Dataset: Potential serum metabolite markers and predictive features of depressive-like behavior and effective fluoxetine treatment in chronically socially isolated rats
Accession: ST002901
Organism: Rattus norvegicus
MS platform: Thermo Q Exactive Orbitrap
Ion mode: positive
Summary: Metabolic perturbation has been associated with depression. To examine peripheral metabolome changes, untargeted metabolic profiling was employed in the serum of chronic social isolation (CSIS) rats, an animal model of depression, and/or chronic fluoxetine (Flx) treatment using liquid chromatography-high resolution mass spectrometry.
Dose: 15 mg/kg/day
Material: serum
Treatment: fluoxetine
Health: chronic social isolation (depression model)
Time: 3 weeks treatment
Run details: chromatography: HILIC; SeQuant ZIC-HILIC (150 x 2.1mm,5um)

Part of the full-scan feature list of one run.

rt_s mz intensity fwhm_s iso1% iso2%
480 112.0754 5.8e4 63 - -
480 130.0972 4.8e4 36 - -
480 67.0291 4.7e4 33 - -
480 152.1069 4.0e4 33 - -
484 468.3073 1.8e6 13 - -
484 638.3280 8.1e5 13 33 -
484 603.2912 7.1e5 10 - -
484 618.3596 6.4e5 13 - -
484 146.9800 5.9e5 26 - -
484 621.3016 5.4e5 10 - -
484 114.0659 3.7e5 33 - -
484 171.1124 3.0e5 13 - -
484 288.1795 2.8e5 23 - -
484 196.0163 1.6e5 30 - -
484 124.0998 9.2e4 66 - -
484 132.5310 5.0e4 33 - -
487 102.0911 1.0e6 20 - -
487 452.2759 5.5e5 13 26 -
487 174.1263 3.6e5 13 - -
487 224.0112 2.7e5 79 - -
487 155.1175 2.4e5 10 - -
487 110.0598 1.7e5 20 - -
487 181.0140 1.4e5 63 - -
487 151.0962 9.2e4 62 - -
490 104.0704 2.9e5 69 - -
490 69.0447 1.9e5 56 - -
490 162.0758 9.0e4 56 - -
497 76.0756 1.0e6 10 - -
497 263.1391 2.1e5 27 - -
500 800.6133 1.5e6 13 45 -
500 824.5767 1.5e6 17 46 -
500 822.5619 1.1e6 13 58 -
500 770.5648 5.5e5 10 - -
500 184.0649 1.9e5 17 - -
504 207.1123 1.3e6 13 - -
504 60.0809 7.1e5 17 - -
504 120.0839 4.9e5 20 - -
504 184.0724 4.2e5 17 - -
507 706.5361 1.5e6 13 - -
507 152.1072 1.5e6 13 - -
507 168.0945 1.2e6 27 - -
507 168.0900 1.1e6 17 - -
507 748.5818 6.2e5 16 39 -
507 744.5878 5.9e5 13 - -
507 718.5718 3.4e5 13 - -
507 81.6173 2.5e5 10 - -
510 720.5872 1.4e6 16 44 -
510 60.0445 1.3e6 76 - -
510 139.1186 1.3e6 13 - -
510 84.0806 1.3e6 115 - -
510 522.2809 9.6e5 13 - -
510 104.1185 6.7e5 19 - -
510 104.0944 6.1e5 13 - -
510 838.5559 4.9e5 13 44 -
510 102.0911 4.1e5 39 - -
510 796.5445 3.5e5 13 - -
510 524.2975 3.5e5 13 - -
510 83.0672 2.2e5 98 - -
510 526.3123 1.9e5 23 - -
514 85.0282 1.7e6 13 - -
514 205.1205 1.4e6 10 - -
514 814.5566 1.4e6 13 57 25
514 858.5824 1.1e6 16 55 -
514 145.0490 7.1e5 10 - -
514 842.5865 6.5e5 16 34 -
514 854.5508 4.9e5 13 55 -
514 176.1276 4.7e5 10 - -
514 840.5703 4.4e5 16 - -
514 126.0548 3.2e5 13 - -
514 790.5546 3.2e5 16 - -
517 120.0442 1.2e6 16 - -
517 148.1328 1.2e6 16 - -
517 173.1280 9.4e5 13 - -
517 856.5650 8.8e5 16 42 -
517 828.5340 6.3e5 13 - -
520 143.1176 6.0e5 26 - -
520 70.0650 4.9e5 13 - -
520 140.1249 4.5e5 19 - -
520 874.5774 4.3e5 23 55 -
520 88.0755 2.0e5 39 - -
520 872.5596 1.9e5 23 - -
520 870.5447 1.6e5 16 - -
520 111.0199 1.2e5 23 - -
520 61.0409 8.0e4 40 - -
523 207.0564 6.7e5 36 - -
523 125.0149 6.6e5 32 - -
523 74.0963 4.7e5 36 - -
523 846.5454 2.8e5 23 53 -
523 777.5809 2.6e5 19 - -
523 209.0537 1.7e5 69 - -
523 116.1066 1.7e5 29 - -
523 102.1275 1.6e5 20 - -
526 69.0695 6.2e5 16 - -
526 166.0414 5.4e5 39 - -
526 342.3356 2.6e5 29 - -
526 229.1540 2.2e5 16 - -
526 179.0619 1.9e5 36 - -
526 141.1133 1.7e5 29 - -
526 124.0391 1.4e5 119 - -
530 82.0649 1.2e6 13 12 -
